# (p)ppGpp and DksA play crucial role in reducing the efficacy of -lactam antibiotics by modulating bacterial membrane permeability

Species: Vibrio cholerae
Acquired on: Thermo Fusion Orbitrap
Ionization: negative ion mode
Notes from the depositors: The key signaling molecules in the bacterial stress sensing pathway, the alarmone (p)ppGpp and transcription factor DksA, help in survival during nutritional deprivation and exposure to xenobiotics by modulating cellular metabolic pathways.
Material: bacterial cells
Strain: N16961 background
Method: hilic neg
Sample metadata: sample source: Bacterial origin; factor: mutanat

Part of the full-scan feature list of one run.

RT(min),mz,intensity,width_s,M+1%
4.42,106.0225,7.6e3,32,-
4.42,213.0171,7.2e3,32,-
4.42,400.1980,6.6e3,9,-
4.42,95.0249,6.5e3,114,-
4.45,343.0203,2.0e4,21,-
4.45,151.0611,1.8e4,39,-
4.45,240.0015,1.1e4,51,-
4.45,355.1091,8.4e3,44,-
4.45,201.0769,6.3e3,16,-
4.45,112.9991,5.3e3,12,-
4.45,678.9123,4.7e3,7,-
4.48,247.0474,3.7e4,23,-
4.48,243.1353,2.3e4,9,-
4.48,201.9679,2.3e4,9,-
4.48,132.0301,2.2e4,9,-
4.48,466.1333,2.2e4,21,-
4.48,173.0819,1.4e4,20,-
4.48,165.0225,1.0e4,41,-
4.48,152.9957,8.9e3,28,-
4.48,229.0831,8.0e3,7,-
4.48,281.1075,6.4e3,57,-
4.48,166.0783,6.2e3,25,-
4.48,232.0827,4.7e3,14,-
4.51,349.1254,4.9e4,11,-
4.51,147.0298,1.9e4,14,-
4.51,411.1274,1.5e4,7,-
4.51,185.9939,1.4e4,9,-
4.51,677.9976,1.2e4,14,-
4.51,100.0402,9.3e3,39,-
4.51,203.9649,8.7e3,7,-
4.51,169.8771,6.3e3,28,-
4.54,528.1351,3.2e4,14,-
4.54,602.0679,2.4e4,16,-
4.54,676.0005,1.7e4,14,-
4.54,566.0911,8.3e3,14,-
4.54,72.0089,7.9e3,71,-
4.54,492.9453,5.3e3,32,-
4.54,151.0399,5.3e3,37,-
4.57,354.1057,5.8e4,44,-
4.57,447.1636,1.2e4,20,-
4.57,356.1200,1.1e4,30,-
4.57,485.1193,1.0e4,18,-
4.57,604.0648,8.3e3,12,-
4.57,751.9303,7.8e3,14,-
4.57,282.0251,7.6e3,18,-
4.60,543.8534,1.3e4,39,-
4.60,130.0508,6.5e3,21,-
4.60,187.0248,5.7e3,39,-
4.63,689.7213,1.2e4,41,-
4.63,900.8787,1.0e4,30,-
4.63,185.0567,8.4e3,23,-
4.63,503.1747,7.4e3,27,-
4.63,473.2182,5.7e3,11,-
4.63,292.0497,5.7e3,14,-
4.63,545.8510,5.6e3,16,-
4.66,469.9208,2.4e4,37,-
4.66,483.3189,1.7e4,16,-
4.66,412.0911,1.2e4,37,-
4.66,206.0170,1.2e4,48,-
4.66,675.7448,1.0e4,37,-
4.66,753.0126,1.0e4,32,-
4.66,617.7861,1.0e4,39,-
4.66,363.1199,1.0e4,21,-
4.66,394.9944,9.6e3,35,-
4.66,165.0686,5.3e3,43,-
4.66,786.9739,5.2e3,12,-
4.66,257.2399,5.2e3,34,-
4.69,310.0701,5.8e4,7,-
4.69,345.0802,5.0e4,34,-
4.69,135.0311,4.2e4,14,-
4.69,217.1194,3.7e4,18,-
4.69,218.1034,2.8e4,7,-
4.69,304.0633,2.6e4,7,-
4.69,306.0581,2.3e4,7,-
4.69,319.0584,2.3e4,32,-
4.69,586.1422,2.2e4,7,-
4.69,356.2193,2.0e4,9,-
4.69,312.0672,1.9e4,9,-
4.69,257.0565,1.4e4,27,-
4.69,302.0070,1.4e4,50,-
4.69,330.0694,1.3e4,9,-
4.69,414.0881,1.3e4,32,-
4.69,329.1527,1.3e4,74,-
4.69,207.0510,9.3e3,44,-
4.69,341.0062,8.8e3,11,-
4.69,649.7133,8.6e3,12,-
4.69,175.0611,7.6e3,23,-
4.69,298.7519,6.8e3,9,-
4.69,302.7462,6.6e3,14,-
4.69,321.0556,6.3e3,25,-
4.69,127.0399,5.9e3,28,-
4.69,749.6775,5.9e3,25,-
4.69,140.0351,5.4e3,9,-
4.69,747.6803,5.4e3,25,-
4.72,541.8564,2.3e4,35,-
4.72,507.8768,1.6e4,39,-
4.72,300.0089,1.3e4,48,-
4.72,376.0199,1.3e4,35,-
4.72,244.1303,1.1e4,16,-
4.72,673.7473,1.1e4,35,-
4.72,563.8381,9.7e3,41,-
4.72,136.8630,9.1e3,39,-
4.72,125.0355,7.9e3,153,-
4.72,561.8409,7.8e3,30,-
4.72,359.0177,7.4e3,32,-
4.72,257.1505,6.5e3,9,-
4.72,453.9467,6.5e3,37,-
4.72,130.0689,5.6e3,35,-
4.75,280.1040,5.4e4,57,-
4.75,228.0645,4.8e4,51,-
4.75,505.8795,3.3e4,39,-
4.75,539.8590,1.9e4,37,-
4.75,288.1566,1.7e4,11,-
4.75,487.9084,1.6e4,37,-
4.75,212.0905,1.5e4,23,-
4.75,525.8822,1.5e4,37,-
4.75,898.8812,1.3e4,28,-
4.75,691.7187,1.1e4,41,-
4.75,451.1351,1.0e4,30,-
4.75,605.1556,1.0e4,30,-
4.75,166.0145,9.8e3,18,-
4.75,581.8093,9.2e3,41,-
4.75,351.1774,8.4e3,41,-
4.75,382.8865,6.7e3,62,-
4.75,228.1436,6.3e3,18,-
4.75,823.6103,5.6e3,25,-
4.75,175.0723,5.1e3,21,-
4.78,503.8823,3.0e4,39,-
4.78,258.1349,2.8e4,16,-
4.78,149.0454,2.2e4,27,-
4.78,451.9496,1.9e4,34,-
4.78,615.7890,1.2e4,35,-
4.78,693.7161,7.8e3,34,-
4.78,597.8178,4.9e3,32,-
4.78,256.1102,4.7e3,14,-
4.81,99.0086,5.1e4,12,-
4.81,338.1095,2.7e4,14,-
4.81,449.9525,2.0e4,39,-
4.81,190.9519,1.6e4,12,-
4.81,413.1793,1.2e4,27,-
4.81,438.0671,1.0e4,16,-
4.81,131.0843,1.0e4,28,-
4.81,174.9779,1.0e4,14,-
4.81,282.1435,9.0e3,32,-
4.81,735.0414,8.9e3,30,-
4.81,601.8121,7.3e3,35,-
4.81,478.0386,7.3e3,34,-
4.81,318.1672,5.6e3,23,-
4.84,400.1112,2.7e4,14,-
4.84,395.9882,1.7e4,37,-
4.84,474.0437,1.7e4,12,-
4.84,160.0614,1.6e4,18,-
4.84,415.2201,1.1e4,27,-
4.84,228.9078,8.6e3,7,-
4.84,277.8610,8.1e3,14,-
4.84,678.0858,7.6e3,28,-
4.84,826.9460,7.3e3,27,-
4.84,549.9735,7.2e3,7,-
4.84,476.0408,6.8e3,14,-
4.84,458.1519,6.2e3,19,-
4.84,752.0183,6.1e3,27,-
4.84,187.0612,5.8e3,28,-
4.87,489.9056,1.7e4,39,-
4.87,371.2190,1.6e4,16,-
4.87,824.9486,1.1e4,30,-
4.87,599.8152,1.1e4,34,-
4.87,822.9512,7.4e3,25,-
4.87,750.0208,6.4e3,28,-
4.87,902.8761,5.8e3,21,-
4.90,429.9497,3.6e4,39,-
4.90,677.0648,1.8e4,21,-
4.90,450.0073,1.3e4,34,-
4.90,715.0387,1.1e4,30,-
4.90,523.8850,8.6e3,35,-
4.90,661.0911,8.5e3,14,-
4.90,282.1300,7.2e3,20,-
4.90,687.0935,7.1e3,21,-
4.90,882.9067,6.4e3,16,-
4.90,143.0348,6.3e3,41,-
4.93,150.0420,5.2e4,32,-
4.93,340.0431,3.7e4,35,14
4.93,364.0877,3.5e4,34,18
4.93,603.1329,3.5e4,12,-
4.93,639.1090,3.1e4,30,24
4.93,431.9470,3.0e4,35,-
4.93,439.9786,2.2e4,21,-
4.93,625.1975,1.8e4,20,-
4.93,713.0415,1.6e4,32,-
4.93,611.1818,1.1e4,30,-
4.93,659.1117,9.9e3,28,-
4.93,623.1351,9.0e3,28,-
4.93,433.9443,8.3e3,34,-
4.93,679.0619,8.2e3,16,-
4.93,332.1618,7.6e3,21,-
4.93,788.9713,7.4e3,28,-
4.93,896.8838,7.1e3,27,-
4.93,424.0046,6.9e3,32,-
4.93,786.9742,6.0e3,11,-
4.93,750.9971,5.6e3,11,-
4.93,438.0203,5.2e3,9,-
